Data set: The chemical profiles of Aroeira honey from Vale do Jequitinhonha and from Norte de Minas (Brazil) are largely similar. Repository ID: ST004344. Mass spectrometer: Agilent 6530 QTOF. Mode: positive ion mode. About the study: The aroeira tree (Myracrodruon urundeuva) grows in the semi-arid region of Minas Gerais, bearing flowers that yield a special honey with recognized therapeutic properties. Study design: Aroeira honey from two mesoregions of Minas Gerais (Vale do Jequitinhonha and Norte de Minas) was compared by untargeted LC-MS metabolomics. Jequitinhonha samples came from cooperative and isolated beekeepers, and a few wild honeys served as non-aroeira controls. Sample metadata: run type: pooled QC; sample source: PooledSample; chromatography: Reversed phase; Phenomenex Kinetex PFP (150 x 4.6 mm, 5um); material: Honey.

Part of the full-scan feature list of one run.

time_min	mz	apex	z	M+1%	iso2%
9.11	943.992	2.3e3	-	-	-
9.11	167.107	1.7e3	-	-	-
9.11	186.148	1.6e3	-	-	-
9.11	134.893	1.2e3	-	-	-
9.11	313.177	1.1e3	-	-	-
9.12	344.136	2.5e3	-	-	-
9.12	359.132	2.3e3	1	34	-
9.12	360.108	1.3e3	-	-	-
9.13	366.117	3.1e3	1	34	-
9.13	150.112	2.0e3	-	-	-
9.13	488.157	1.8e3	-	-	-
9.13	357.117	1.6e3	-	-	-
9.13	372.165	1.3e3	-	-	-
9.13	489.161	1.1e3	-	-	-
9.14	347.084	1.5e3	-	-	-
9.14	343.135	1.1e3	-	-	-
9.14	341.266	1.1e3	-	-	-
9.15	455.152	4.0e3	1	28	-
9.15	313.122	1.2e3	-	-	-
9.15	399.130	1.2e3	-	-	-
9.15	116.931	1.2e3	-	-	-
9.15	310.129	1.1e3	-	-	-
9.16	309.126	2.6e3	-	-	-
9.16	223.094	2.4e3	-	-	-
9.16	377.140	1.8e3	-	-	-
9.16	353.303	1.4e3	-	-	-
9.16	361.142	1.4e3	-	-	-
9.16	325.274	1.1e3	-	-	-
9.17	379.149	3.0e3	-	-	-
9.17	357.211	1.7e3	-	-	-
9.17	176.986	3.1e3	-	-	-
9.18	121.029	3.6e3	-	-	-
9.18	243.092	1.9e3	-	-	-
9.18	349.144	1.3e3	-	-	-
9.18	103.054	1.2e3	-	-	-
9.19	253.053	2.9e3	-	-	-
9.19	259.121	2.1e3	-	-	-
9.19	321.095	1.7e3	-	-	-
9.19	290.094	1.7e3	-	-	-
9.19	149.060	1.6e3	-	-	-
9.19	449.195	1.5e3	-	-	-
9.19	553.269	1.4e3	-	-	-
9.19	195.077	1.3e3	-	-	-
9.20	199.118	4.7e3	2	24	-
9.20	208.123	4.5e3	-	-	-
9.20	415.237	4.5e3	1	23	-
9.20	172.102	4.4e3	-	-	-
9.20	255.090	4.4e3	-	-	-
9.20	109.101	4.1e3	-	-	-
9.20	431.209	3.7e3	-	-	-
9.20	541.225	3.3e3	1	30	43
9.20	243.024	3.1e3	-	-	-
9.20	249.092	2.7e3	-	-	-
9.20	383.297	2.3e3	-	-	-
9.20	111.013	2.2e3	-	-	-
9.20	221.103	2.1e3	-	-	-
9.20	119.086	2.1e3	-	-	-
9.20	623.112	1.8e3	-	-	-
9.20	401.248	1.7e3	-	-	-
9.20	577.088	1.6e3	-	-	-
9.20	339.088	1.6e3	-	-	-
9.20	123.117	1.5e3	-	-	-
9.20	581.264	1.4e3	-	-	-
9.20	409.151	1.4e3	-	-	-
9.20	439.236	1.3e3	-	-	-
9.20	277.095	1.3e3	-	-	-
9.20	573.143	1.3e3	-	-	-
9.20	212.169	1.2e3	-	-	-
9.20	331.132	1.2e3	-	-	-
9.20	399.259	1.1e3	-	-	-
9.21	255.093	4.7e3	1	29	-
9.21	455.210	4.5e3	1	26	39
9.21	271.065	4.2e3	-	-	-
9.21	509.173	3.9e3	1	36	88
9.21	561.114	3.7e3	1	26	98
9.21	387.169	3.6e3	-	-	-
9.21	111.081	3.3e3	-	-	-
9.21	527.228	3.3e3	1	22	-
9.21	191.076	3.2e3	-	-	-
9.21	309.096	2.8e3	-	-	-
9.21	193.109	2.2e3	-	-	-
9.21	393.122	2.1e3	-	-	-
9.21	541.111	2.0e3	-	-	-
9.21	597.294	2.0e3	-	-	-
9.21	323.111	1.9e3	-	-	-
9.21	241.106	1.7e3	-	-	-
9.21	383.031	1.7e3	-	-	-
9.21	565.106	1.7e3	-	-	-
9.21	123.012	1.5e3	-	-	-
9.21	533.263	1.5e3	-	-	-
9.21	579.082	1.4e3	-	-	-
9.21	357.145	1.4e3	-	-	-
9.21	432.207	1.3e3	-	-	-
9.21	142.948	1.3e3	-	-	-
9.21	465.234	1.3e3	-	-	-
9.21	233.134	1.2e3	-	-	-
9.21	253.128	1.2e3	-	-	-
9.21	517.205	1.1e3	-	-	-
9.21	108.996	1.1e3	-	-	-
9.21	465.184	1.1e3	-	-	-
9.21	625.112	1.1e3	-	-	-
9.21	250.091	1.1e3	-	-	-
9.21	141.022	1.1e3	-	-	-
9.22	239.113	4.3e3	1	28	-
9.22	227.097	3.9e3	1	25	-
9.22	143.002	2.9e3	-	-	-
9.22	261.036	2.8e3	-	-	-
9.22	315.157	2.7e3	-	-	-
9.22	497.236	2.1e3	-	-	-
9.22	223.064	2.1e3	-	-	-
9.22	261.129	2.1e3	-	-	-
9.22	111.011	1.9e3	-	-	-
9.22	287.116	1.6e3	-	-	-
9.22	267.065	1.6e3	-	-	-
9.22	551.253	1.4e3	-	-	-
9.22	499.232	1.3e3	-	-	-
9.22	421.255	1.3e3	-	-	-
9.22	125.027	1.2e3	-	-	-
9.22	105.070	3.1e3	-	-	-
9.22	308.132	2.3e3	-	-	-
9.22	237.080	1.4e3	-	-	-
9.22	279.156	1.1e3	-	-	-
9.22	443.135	1.1e3	-	-	-
9.23	331.130	1.6e3	-	-	-
9.24	147.057	4.0e3	-	-	-
9.24	318.108	1.9e3	-	-	-
9.24	345.150	1.8e3	-	-	-
9.24	211.085	1.6e3	-	-	-
9.24	411.201	1.6e3	-	-	-
9.24	146.095	1.2e3	-	-	-
9.25	303.134	2.1e3	-	-	-
9.25	362.198	1.8e3	-	-	-
9.26	258.113	3.0e3	-	-	-
9.26	441.802	1.3e3	-	-	-
9.26	265.025	1.2e3	-	-	-
9.27	338.343	1.2e3	-	-	-
9.27	156.081	1.1e3	-	-	-
9.27	152.979	1.1e3	-	-	-
9.28	382.148	1.7e3	-	-	-
9.28	336.108	1.5e3	-	-	-
9.28	228.104	1.4e3	-	-	-
9.28	167.106	1.3e3	-	-	-
9.28	333.148	1.3e3	-	-	-
9.28	285.124	4.8e3	-	-	-
9.28	287.104	4.6e3	-	-	-
9.28	319.173	2.5e3	-	-	-
9.28	271.085	2.4e3	-	-	-
9.28	267.113	1.6e3	-	-	-
9.29	411.163	3.8e3	1	26	-
9.29	313.117	1.1e3	-	-	-
9.30	215.082	3.8e3	-	-	-
9.30	169.076	1.9e3	-	-	-
9.30	139.076	1.5e3	-	-	-
9.30	166.958	1.1e3	-	-	-
9.31	289.163	2.4e3	-	-	-
9.31	178.088	1.1e3	-	-	-
9.32	118.086	2.8e3	-	-	-
9.32	109.068	1.6e3	-	-	-
9.32	279.159	1.2e3	-	-	-
9.32	165.056	1.2e3	-	-	-
9.33	193.929	1.6e3	-	-	-
9.33	188.074	1.4e3	-	-	-
9.35	349.099	2.4e3	-	-	-
9.35	439.159	1.4e3	-	-	-
9.35	216.126	1.3e3	-	-	-
9.35	186.148	1.2e3	-	-	-
9.35	237.114	1.1e3	-	-	-
9.35	111.092	1.1e3	-	-	-
9.36	217.102	3.2e3	-	-	-
9.36	286.201	2.8e3	-	-	-
9.36	307.178	2.6e3	-	-	-
9.36	365.109	1.4e3	-	-	-
9.37	347.123	3.4e3	1	32	-
9.37	130.065	1.9e3	-	-	-
9.37	311.140	1.2e3	-	-	-
9.37	358.154	1.1e3	-	-	-
9.38	316.977	1.9e3	-	-	-
9.38	389.179	1.4e3	-	-	-
9.38	395.077	1.3e3	-	-	-
9.38	223.065	1.2e3	-	-	-
9.38	303.100	1.1e3	-	-	-
9.38	136.112	1.1e3	-	-	-
9.38	249.025	3.5e3	-	-	-
9.38	379.100	3.4e3	-	-	-
9.38	360.133	2.3e3	-	-	-
9.38	403.156	1.5e3	-	-	-
9.38	149.094	1.3e3	-	-	-
9.38	483.147	1.3e3	-	-	-
9.38	189.129	1.1e3	-	-	-
9.39	191.002	4.6e3	-	-	-
9.39	399.042	4.3e3	-	-	-
9.39	251.014	2.6e3	-	-	-
9.39	316.975	2.4e3	-	-	-
9.39	418.245	2.2e3	-	-	-
9.39	153.029	2.0e3	-	-	-
9.39	427.038	1.5e3	-	-	-
9.39	123.045	1.5e3	-	-	-
9.39	105.040	1.3e3	-	-	-
9.39	611.210	1.3e3	-	-	-
9.39	275.997	1.3e3	-	-	-
9.39	367.069	1.3e3	-	-	-
9.39	119.086	1.2e3	-	-	-
9.39	317.151	1.2e3	-	-	-
9.39	177.993	1.2e3	-	-	-
9.40	371.168	3.0e3	-	-	-
9.40	204.011	2.8e3	-	-	-
9.40	147.983	2.3e3	-	-	-
9.40	385.052	2.2e3	-	-	-
9.40	388.255	1.5e3	-	-	-
9.40	108.053	1.3e3	-	-	-
9.40	177.996	1.2e3	-	-	-
9.40	127.038	1.2e3	-	-	-
9.40	204.980	1.2e3	-	-	-
9.41	381.135	4.2e3	-	-	-
9.41	123.081	2.2e3	-	-	-
9.41	343.136	1.7e3	-	-	-
9.41	172.062	1.7e3	-	-	-
9.41	124.038	1.4e3	-	-	-
9.42	463.171	2.9e3	1	33	-
9.42	371.228	2.6e3	1	29	-
9.42	114.066	1.5e3	-	-	-
9.43	329.172	2.5e3	-	-	-
9.43	345.151	1.7e3	-	-	-
9.43	127.041	1.2e3	-	-	-
9.43	137.134	1.1e3	-	-	-
9.44	183.092	1.9e3	-	-	-
9.44	207.030	1.4e3	-	-	-
9.44	121.098	1.3e3	-	-	-
9.44	133.065	1.3e3	-	-	-
9.44	151.113	1.2e3	-	-	-
9.44	339.084	1.5e3	-	-	-
9.44	270.089	1.4e3	-	-	-
9.44	132.081	1.2e3	-	-	-
9.45	391.284	2.0e3	-	-	-
9.45	257.130	1.6e3	-	-	-
9.45	122.069	1.5e3	-	-	-
9.45	242.119	1.3e3	-	-	-
9.45	273.184	1.3e3	-	-	-
9.45	152.980	1.1e3	-	-	-
9.46	290.103	2.1e3	-	-	-
9.47	215.126	4.1e3	-	-	-
9.47	161.059	2.1e3	-	-	-
9.47	485.166	1.3e3	-	-	-
9.47	134.893	1.2e3	-	-	-
9.47	216.126	1.1e3	-	-	-
9.48	176.070	3.0e3	-	-	-
9.48	241.944	2.7e3	-	-	-
9.48	311.166	1.2e3	-	-	-
9.48	335.094	1.2e3	-	-	-
9.49	185.108	3.5e3	1	19	-
9.49	347.117	2.2e3	-	-	-
9.49	158.060	2.1e3	-	-	-
9.49	265.023	1.6e3	-	-	-
9.49	197.012	1.3e3	-	-	-
9.49	425.160	2.6e3	-	-	-
9.49	209.113	1.8e3	-	-	-
9.49	166.087	1.2e3	-	-	-
9.50	407.188	2.8e3	-	-	-
9.50	411.157	2.4e3	-	-	-
9.50	272.128	2.1e3	-	-	-
9.50	207.137	1.7e3	-	-	-
9.50	267.120	1.5e3	-	-	-
9.50	148.039	1.3e3	-	-	-
9.50	149.097	1.1e3	-	-	-
9.50	223.094	1.1e3	-	-	-
9.51	943.991	2.0e3	-	-	-
9.51	279.158	1.6e3	-	-	-
9.51	321.094	1.5e3	-	-	-
9.52	373.155	1.6e3	-	-	-
9.52	122.065	1.5e3	-	-	-
9.52	313.179	1.4e3	-	-	-
9.52	130.065	1.3e3	-	-	-
9.52	135.080	1.1e3	-	-	-
9.53	188.071	2.9e3	-	-	-
9.53	352.107	2.2e3	-	-	-
9.53	217.104	1.7e3	-	-	-
9.54	128.071	2.7e3	-	-	-
9.54	331.130	2.0e3	-	-	-
9.54	242.154	1.4e3	-	-	-
9.55	274.119	4.4e3	-	-	-
9.55	297.098	1.1e3	-	-	-
9.55	337.090	3.5e3	-	-	-
9.55	347.128	3.2e3	-	-	-
9.55	233.131	1.3e3	-	-	-
9.56	239.085	1.4e3	-	-	-
9.56	243.113	1.1e3	-	-	-
9.57	473.192	4.1e3	1	28	-
9.57	120.045	1.6e3	-	-	-
9.57	240.137	1.5e3	-	-	-
9.57	307.077	1.4e3	-	-	-
9.57	233.136	1.1e3	-	-	-
9.58	234.149	2.3e3	-	-	-
9.58	347.084	2.1e3	-	-	-
9.58	421.165	1.3e3	-	-	-
9.58	141.957	1.1e3	-	-	-
9.59	109.066	4.1e3	-	-	-
9.59	116.050	3.2e3	-	-	-
9.59	284.111	3.0e3	-	-	-
9.59	162.055	2.0e3	-	-	-
9.59	136.074	1.6e3	-	-	-
9.59	273.120	1.5e3	-	-	-
9.59	335.101	1.4e3	-	-	-
9.60	195.088	3.1e3	-	-	-
9.60	172.040	2.6e3	-	-	-
9.60	313.120	2.5e3	-	-	-
9.60	321.097	1.9e3	-	-	-
9.60	325.268	1.1e3	-	-	-
9.60	159.090	1.8e3	-	-	-
9.60	267.064	1.8e3	-	-	-
9.60	382.148	1.8e3	-	-	-
9.60	310.127	1.5e3	-	-	-
9.60	136.077	1.4e3	-	-	-
9.60	283.173	1.2e3	-	-	-
9.60	265.137	1.2e3	-	-	-
9.61	394.141	2.3e3	-	-	-
9.61	273.127	1.6e3	-	-	-
9.62	133.926	1.6e3	-	-	-
9.62	311.139	1.3e3	-	-	-
9.63	260.092	4.6e3	-	-	-
9.63	173.108	3.2e3	-	-	-
9.63	319.173	2.8e3	-	-	-
9.63	458.201	2.6e3	1	22	-
9.63	118.065	1.4e3	-	-	-
9.63	109.071	1.4e3	-	-	-
9.63	128.050	1.3e3	-	-	-
9.63	189.126	1.2e3	-	-	-
9.63	209.079	1.1e3	-	-	-
9.64	167.035	1.6e3	-	-	-
9.64	307.112	1.5e3	-	-	-
9.64	427.186	1.2e3	-	-	-
9.64	230.015	1.1e3	-	-	-
9.65	361.125	1.7e3	-	-	-
9.65	273.185	1.2e3	-	-	-
9.65	243.942	1.2e3	-	-	-
9.65	303.140	2.2e3	-	-	-
9.65	161.061	2.2e3	-	-	-
9.65	353.112	1.2e3	-	-	-
9.65	170.997	1.2e3	-	-	-
9.65	209.118	1.2e3	-	-	-
9.66	305.155	1.4e3	-	-	-
9.66	293.099	1.2e3	-	-	-
9.66	217.109	1.2e3	-	-	-
9.67	158.096	1.9e3	-	-	-
9.67	367.072	1.5e3	-	-	-
9.67	166.086	1.5e3	-	-	-
9.67	463.166	1.3e3	-	-	-
9.68	349.128	4.8e3	-	-	-
9.68	334.222	2.9e3	1	20	-
9.68	122.068	1.7e3	-	-	-
9.68	137.098	1.3e3	-	-	-
9.69	303.134	2.3e3	-	-	-
9.69	365.107	1.5e3	-	-	-
9.70	389.177	2.0e3	-	-	-
9.70	263.119	1.6e3	-	-	-
9.70	399.127	1.6e3	-	-	-
9.70	245.128	1.6e3	-	-	-
9.71	134.895	1.4e3	-	-	-
9.71	287.110	1.2e3	-	-	-
9.71	142.064	1.1e3	-	-	-
9.71	317.155	1.1e3	-	-	-
9.71	195.065	3.3e3	1	22	-
9.71	315.105	1.3e3	-	-	-
9.71	167.069	1.2e3	-	-	-
9.72	261.132	2.1e3	-	-	-
9.72	267.060	1.5e3	-	-	-
9.72	335.102	1.4e3	-	-	-
9.72	152.983	1.3e3	-	-	-
9.72	170.996	1.2e3	-	-	-
9.72	313.124	1.2e3	-	-	-
9.73	367.130	2.1e3	-	-	-
9.73	289.127	1.5e3	-	-	-
9.73	239.082	1.3e3	-	-	-
9.74	150.027	4.3e3	-	-	-
9.74	149.059	2.6e3	-	-	-
9.74	128.952	1.8e3	-	-	-
9.74	153.137	1.2e3	-	-	-
9.75	353.157	3.8e3	-	-	-
9.75	345.151	2.1e3	-	-	-
9.75	123.044	2.1e3	-	-	-
9.75	271.086	1.8e3	-	-	-
9.75	115.054	1.5e3	-	-	-
9.75	325.272	1.2e3	-	-	-
9.76	297.240	2.6e3	1	28	-
9.76	279.159	1.4e3	-	-	-
9.76	363.201	1.3e3	-	-	-
9.76	211.131	1.8e3	-	-	-
9.76	151.112	1.6e3	-	-	-
9.76	399.127	1.4e3	-	-	-
9.77	265.145	1.7e3	-	-	-
9.77	285.123	1.3e3	-	-	-
9.77	207.031	1.2e3	-	-	-
9.77	193.930	1.1e3	-	-	-
9.78	209.115	2.7e3	-	-	-
9.78	533.223	1.9e3	-	-	-
9.78	265.021	1.2e3	-	-	-
9.79	253.104	3.3e3	-	-	-
9.79	128.955	1.1e3	-	-	-
9.79	407.185	1.1e3	-	-	-
9.80	331.129	3.4e3	1	24	-
9.80	160.076	2.6e3	-	-	-
